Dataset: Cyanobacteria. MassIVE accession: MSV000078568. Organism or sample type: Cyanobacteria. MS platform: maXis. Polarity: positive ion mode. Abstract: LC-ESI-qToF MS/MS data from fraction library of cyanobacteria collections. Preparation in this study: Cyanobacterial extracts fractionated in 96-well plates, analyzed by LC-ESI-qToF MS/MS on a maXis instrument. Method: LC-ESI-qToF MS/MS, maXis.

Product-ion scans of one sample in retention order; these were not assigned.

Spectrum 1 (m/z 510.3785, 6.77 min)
|m/z|Relative|
|:-:|:-:|
|95.0884|21|
|107.0857|27|
|116.0523|100|
|161.1297|22|
|172.1166|81|
|227.0644|21|
|230.1108|33|
|241.1214|26|
|311.3365|18|
|441.1549|21|
|441.2882|19|
|443.1758|22|
|444.2768|18|
|454.2760|28|
|484.3118|20|
|507.3121|23|
|508.3223|20|
|508.5475|20|

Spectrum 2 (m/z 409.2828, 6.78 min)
|m/z|Relative|
|:-:|:-:|
|135.1121|11|
|166.0089|10|
|196.9382|11|
|199.1171|12|
|217.1878|10|
|243.1064|11|
|257.0855|11|
|280.1629|14|
|289.6880|12|
|293.1497|11|
|295.1313|11|
|321.1669|25|
|334.1436|11|
|338.1354|13|
|359.2556|26|
|364.2265|16|
|407.2288|24|
|407.2757|100|

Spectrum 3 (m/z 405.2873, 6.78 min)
|m/z|Relative|
|:-:|:-:|
|95.0826|100|
|122.0719|78|
|133.0680|78|
|147.0812|71|
|163.1189|75|
|166.9796|77|
|171.0130|70|
|209.1020|73|
|215.1034|96|
|227.1513|70|
|233.0501|78|
|234.1635|74|
|245.0466|70|
|303.1523|84|
|318.2579|71|
|329.1485|75|
|359.2580|97|
|403.2429|96|

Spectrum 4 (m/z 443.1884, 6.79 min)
|m/z|Relative|
|:-:|:-:|
|169.1085|3|
|191.1029|4|
|219.0998|4|
|249.0912|3|
|285.1479|3|
|298.1558|3|
|343.0719|4|
|359.2169|23|
|360.2187|7|
|361.2340|100|
|362.2387|28|
|363.2378|7|
|364.2355|3|
|373.2259|3|
|429.2652|3|
|440.1534|9|
|441.1496|75|
|441.2960|24|

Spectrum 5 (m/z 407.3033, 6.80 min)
|m/z|Relative|
|:-:|:-:|
|135.1109|24|
|168.0768|26|
|191.1222|26|
|221.1385|23|
|235.1658|24|
|236.9336|24|
|237.1389|36|
|246.1411|29|
|280.1686|33|
|293.1686|32|
|321.1648|74|
|331.2683|24|
|343.0568|26|
|346.1490|27|
|359.2576|100|
|360.2626|40|
|364.2300|28|
|405.2594|49|

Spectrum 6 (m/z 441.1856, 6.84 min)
|m/z|Relative|
|:-:|:-:|
|118.0835|5|
|156.1543|5|
|179.2003|5|
|232.1369|5|
|275.1985|5|
|292.1832|5|
|319.2349|5|
|332.7123|5|
|343.0734|6|
|359.2211|28|
|360.2238|7|
|361.2338|100|
|362.2402|19|
|363.1819|5|
|363.2374|6|
|411.2473|6|
|439.1457|67|
|439.2601|5|

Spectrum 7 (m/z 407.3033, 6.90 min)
|m/z|Relative|
|:-:|:-:|
|123.0831|16|
|133.1091|16|
|165.0587|16|
|199.1365|29|
|223.0990|15|
|258.9970|16|
|265.1016|15|
|280.2439|16|
|295.2282|21|
|306.2129|16|
|309.2064|25|
|312.0916|18|
|327.1229|17|
|329.2139|26|
|338.7025|22|
|373.0719|16|
|405.2163|26|
|405.2582|100|

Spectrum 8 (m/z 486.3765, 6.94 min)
|m/z|Relative|
|:-:|:-:|
|105.0698|42|
|127.0626|37|
|150.0406|85|
|172.1136|99|
|231.0642|44|
|241.1985|40|
|243.0969|40|
|271.0642|40|
|287.1189|46|
|291.2342|38|
|295.6799|37|
|320.2021|38|
|335.1961|50|
|341.7127|58|
|353.2275|41|
|430.2813|81|
|458.3115|100|
|459.3134|41|

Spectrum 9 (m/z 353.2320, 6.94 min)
|m/z|Relative|
|:-:|:-:|
|91.0547|51|
|97.0605|51|
|111.0816|56|
|129.0658|51|
|132.9600|68|
|145.1035|51|
|157.0999|51|
|161.1303|71|
|167.0927|56|
|168.0330|51|
|193.1332|55|
|213.1183|61|
|239.1752|80|
|264.1600|60|
|278.1557|57|
|309.1974|68|
|310.2077|53|
|351.2481|100|

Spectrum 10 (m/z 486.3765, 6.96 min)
|m/z|Relative|
|:-:|:-:|
|100.1093|26|
|116.0512|100|
|130.9572|26|
|133.1049|26|
|150.0398|40|
|153.0582|25|
|172.1140|28|
|194.1217|24|
|206.1018|42|
|209.1017|28|
|235.0986|24|
|325.2142|36|
|342.2313|24|
|365.1568|24|
|371.2251|26|
|419.3168|26|
|430.2741|40|
|458.3087|79|

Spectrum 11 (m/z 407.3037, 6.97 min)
|m/z|Relative|
|:-:|:-:|
|105.0677|29|
|113.0556|14|
|117.9599|14|
|216.1270|15|
|221.1147|17|
|235.0938|28|
|253.1408|14|
|305.2071|22|
|309.2014|39|
|310.2085|32|
|328.1999|15|
|329.2059|33|
|331.1915|37|
|333.1979|14|
|339.2263|15|
|386.1934|17|
|405.2588|100|
|405.3093|16|

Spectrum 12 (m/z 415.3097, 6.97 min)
|m/z|Relative|
|:-:|:-:|
|105.0697|38|
|152.0111|34|
|157.0829|35|
|167.1157|35|
|220.1008|34|
|244.0565|35|
|249.1098|45|
|271.1469|40|
|292.1619|35|
|317.2066|100|
|318.2138|52|
|337.2105|35|
|342.1504|35|
|357.7375|44|
|358.2516|39|
|367.2221|37|
|413.2122|51|
|413.2650|35|
